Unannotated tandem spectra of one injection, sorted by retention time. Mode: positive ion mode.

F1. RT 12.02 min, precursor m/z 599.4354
# Product m/z|RelativeIntensity
251.106|20
261.006|32
362.032|18
380.429|20
405.194|36
415.328|30
423.204|24
467.128|18
491.832|30
499.304|20
513.261|24
537.166|42
554.404|18
555.265|100
580.420|18
581.171|83
582.140|50
582.526|22

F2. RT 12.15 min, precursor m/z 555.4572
# Product m/z|RelativeIntensity
199.060|23
235.081|27
264.994|18
283.151|40
370.986|22
371.286|21
393.126|20
411.289|21
423.243|22
467.257|21
510.384|20
510.901|26
511.203|100
536.176|24
537.203|25
538.428|47
539.112|22
539.540|42

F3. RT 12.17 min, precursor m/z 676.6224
# Product m/z|RelativeIntensity
218.120|9
232.152|13
236.110|6
336.158|100
337.098|13
350.116|55
351.138|12
354.101|5
449.191|15
463.216|30
481.193|10
549.243|44
550.268|10
563.253|92
564.276|28
641.097|10
657.247|5
659.049|6

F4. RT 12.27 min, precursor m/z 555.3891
# Product m/z|RelativeIntensity
199.056|26
244.063|36
259.113|45
283.224|35
327.161|30
347.116|31
371.139|65
405.229|41
419.151|62
420.115|28
467.141|35
493.271|27
511.139|100
512.192|33
538.481|87
538.950|40
552.081|29
553.123|28

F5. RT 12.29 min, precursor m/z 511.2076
# Product m/z|RelativeIntensity
198.157|46
283.139|53
327.193|51
373.127|27
377.333|91
383.174|23
385.130|52
405.144|29
423.251|36
441.180|85
442.239|52
453.227|100
454.235|28
465.284|21
467.175|69
492.897|29
493.178|38
495.277|28

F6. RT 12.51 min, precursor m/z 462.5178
# Product m/z|RelativeIntensity
160.015|12
189.983|9
201.997|100
203.016|9
255.103|10
258.026|8
305.078|9
312.099|6
326.149|12
338.088|10
340.217|9
368.097|6
378.052|6
388.277|6
394.252|9
406.220|8
445.209|63
446.202|15

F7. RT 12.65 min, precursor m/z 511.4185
# Product m/z|RelativeIntensity
150.959|16
260.928|15
327.187|33
328.268|23
357.153|15
371.143|18
377.237|28
426.349|32
441.085|26
453.124|20
454.193|17
466.359|16
467.216|100
468.087|43
492.384|28
493.260|40
494.321|18
502.302|34

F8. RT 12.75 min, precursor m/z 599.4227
# Product m/z|RelativeIntensity
221.062|20
285.050|41
375.922|20
379.163|18
415.221|18
449.148|28
461.228|22
463.363|17
493.257|20
511.218|48
537.214|35
555.344|100
563.047|29
579.326|33
580.053|38
581.110|46
581.307|26
597.203|27

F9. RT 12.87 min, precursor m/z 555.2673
# Product m/z|RelativeIntensity
311.038|10
354.955|6
356.041|6
356.937|7
371.067|100
372.028|31
372.684|7
373.065|16
493.306|5
511.191|7
519.088|11
520.911|4
535.254|12
535.481|6
536.089|17
536.395|8
537.129|6
537.363|11

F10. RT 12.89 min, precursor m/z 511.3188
# Product m/z|RelativeIntensity
327.140|70
328.955|32
339.253|26
357.134|27
361.061|34
371.200|33
376.265|60
377.245|85
385.129|53
441.167|35
446.272|57
449.174|35
450.189|32
453.124|28
467.208|76
477.375|31
493.346|44
495.354|100

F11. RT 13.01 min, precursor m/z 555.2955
# Product m/z|RelativeIntensity
255.040|37
327.249|42
371.110|100
372.042|44
478.059|46
480.194|43
493.304|47
495.044|64
497.120|57
511.079|61
513.160|50
532.484|40
533.673|43
534.949|58
536.291|55
537.158|98
537.369|71
555.288|46

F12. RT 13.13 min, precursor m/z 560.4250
# Product m/z|RelativeIntensity
239.107|8
269.238|8
285.205|14
348.247|17
364.249|8
381.303|25
383.242|17
391.212|16
392.255|12
393.294|20
399.288|10
401.246|42
409.259|43
427.288|100
428.254|34
516.277|20
542.243|78
543.279|34

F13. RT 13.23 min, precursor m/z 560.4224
# Product m/z|RelativeIntensity
195.100|6
257.232|7
348.200|24
381.287|17
383.267|21
391.297|26
393.243|15
401.267|34
402.312|9
409.259|45
410.185|7
411.228|7
427.273|100
428.287|23
490.185|6
516.200|20
542.268|85
543.247|21

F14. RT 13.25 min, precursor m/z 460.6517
# Product m/z|RelativeIntensity
147.984|24
200.990|63
202.011|90
216.057|23
242.094|27
268.003|26
282.109|30
296.067|41
308.028|23
322.137|23
336.057|48
350.138|50
364.155|30
378.203|56
403.146|46
441.006|25
441.362|23
445.187|100

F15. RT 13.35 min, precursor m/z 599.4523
# Product m/z|RelativeIntensity
265.018|18
285.072|33
381.453|17
391.202|19
405.335|20
449.336|24
467.235|19
537.285|29
538.238|38
555.261|87
556.281|27
562.265|17
566.266|49
580.267|23
580.557|21
581.198|19
582.266|100
583.157|25

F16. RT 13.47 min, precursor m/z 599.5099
# Product m/z|RelativeIntensity
265.025|18
267.073|18
284.993|56
389.209|17
399.897|17
422.366|18
449.214|38
471.772|25
537.270|19
538.277|38
555.139|78
556.259|26
566.195|24
580.345|25
580.903|26
581.319|41
582.281|100
583.248|20

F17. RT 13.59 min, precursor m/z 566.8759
# Product m/z|RelativeIntensity
256.116|3
341.269|66
342.243|10
359.299|8
385.684|3
386.202|10
387.221|100
387.713|37
388.223|57
388.700|7
389.305|9
390.233|3
415.195|6
433.221|3
436.186|3
489.169|3
507.178|6
508.265|4

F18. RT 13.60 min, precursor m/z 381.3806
# Product m/z|RelativeIntensity
111.053|45
238.085|15
247.178|100
255.209|63
281.334|42
284.334|29
298.147|87
302.830|12
322.022|17
336.053|51
338.365|31
353.210|82
363.261|4
364.990|52

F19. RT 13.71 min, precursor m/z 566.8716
# Product m/z|RelativeIntensity
327.105|10
341.269|84
342.328|17
385.708|10
387.208|100
387.709|56
388.238|62
388.708|15
389.271|7
399.027|6
415.174|6
507.253|18
511.360|14
521.245|8
547.494|8
548.318|14
550.390|7
551.354|55

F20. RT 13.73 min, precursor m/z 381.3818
# Product m/z|RelativeIntensity
129.001|23
133.960|25
170.959|20
185.092|31
211.112|36
239.136|30
253.123|39
255.055|22
281.023|20
309.023|22
315.901|39
319.207|22
335.093|21
337.081|22
339.133|100
363.135|27
370.855|22
379.116|29

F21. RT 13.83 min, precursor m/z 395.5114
# Product m/z|RelativeIntensity
199.195|6
201.071|6
241.176|9
251.184|29
252.212|17
253.191|14
269.178|31
271.129|11
283.172|9
293.191|43
297.206|9
307.202|21
311.194|100
312.171|23
321.226|7
325.218|14
377.288|93
378.285|22

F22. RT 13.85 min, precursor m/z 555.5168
# Product m/z|RelativeIntensity
272.210|19
277.084|19
281.241|21
313.143|26
371.169|21
386.980|39
436.181|21
467.142|34
483.315|19
509.432|29
511.236|100
524.639|18
532.739|18
536.251|22
536.967|24
538.390|38
538.642|25
545.741|19

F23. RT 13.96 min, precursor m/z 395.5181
# Product m/z|RelativeIntensity
199.116|8
201.128|8
213.094|7
237.113|7
241.091|10
251.170|20
269.153|32
270.166|7
271.191|12
283.158|11
293.169|38
307.244|14
311.173|89
325.226|17
335.228|8
376.966|10
377.274|100
378.305|20

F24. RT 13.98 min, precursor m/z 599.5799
# Product m/z|RelativeIntensity
227.212|5
257.024|6
343.107|5
423.253|7
511.179|8
538.275|7
541.315|5
546.495|5
555.236|15
557.373|5
564.541|12
567.991|5
580.295|9
580.593|5
581.259|11
581.507|6
582.480|100
583.570|30

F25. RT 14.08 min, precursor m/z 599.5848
# Product m/z|RelativeIntensity
284.964|8
326.022|6
331.009|5
379.070|6
403.341|5
467.207|5
493.191|10
511.239|8
525.547|7
527.391|8
535.363|9
555.144|16
556.183|6
564.432|9
580.162|7
582.527|100
582.818|10
583.468|30

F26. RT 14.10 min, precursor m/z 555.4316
# Product m/z|RelativeIntensity
223.114|30
300.248|30
301.125|35
313.137|40
327.063|46
423.185|47
449.182|31
467.286|29
495.321|28
511.247|100
512.204|25
513.021|26
529.095|24
536.292|73
537.210|78
538.330|60
538.521|89
539.471|34

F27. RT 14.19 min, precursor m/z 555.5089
# Product m/z|RelativeIntensity
222.163|27
283.203|30
371.114|24
405.198|20
422.995|29
443.241|42
449.117|29
451.335|27
456.428|21
497.272|30
511.204|72
512.428|30
518.334|22
518.814|27
532.709|27
537.282|100
538.806|31
539.341|37

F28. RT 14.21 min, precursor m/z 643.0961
# Product m/z|RelativeIntensity
197.060|26
215.234|23
303.192|36
339.185|23
359.205|42
361.261|32
511.341|17
537.165|25
555.180|71
556.201|37
557.186|18
562.928|23
599.129|27
600.273|19
625.322|100
626.376|30
641.171|42
641.374|19

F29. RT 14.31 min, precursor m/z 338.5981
# Product m/z|RelativeIntensity
109.120|6
111.098|7
121.109|7
135.116|9
149.150|7
163.134|10
177.108|8
191.088|6
219.172|8
221.161|6
240.278|7
254.275|6
263.205|7
268.238|6
303.319|81
304.251|19
321.285|100
322.302|21

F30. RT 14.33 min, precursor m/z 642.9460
# Product m/z|RelativeIntensity
303.255|28
337.242|23
339.294|46
359.262|57
360.201|18
361.185|42
367.133|21
459.220|18
493.234|23
511.309|22
537.164|18
555.122|28
556.228|51
573.357|18
598.982|17
599.250|100
625.422|47
639.263|19

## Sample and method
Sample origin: Fungi
Mass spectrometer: amaZon X
Preparation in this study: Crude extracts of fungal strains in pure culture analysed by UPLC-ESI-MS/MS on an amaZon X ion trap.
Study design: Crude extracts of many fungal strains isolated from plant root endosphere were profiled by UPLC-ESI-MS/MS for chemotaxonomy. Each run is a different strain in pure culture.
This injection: setting: root endosphere isolate; material: crude extract of pure fungal culture; method: UPLC-ESI-MS/MS, amaZon X
Project: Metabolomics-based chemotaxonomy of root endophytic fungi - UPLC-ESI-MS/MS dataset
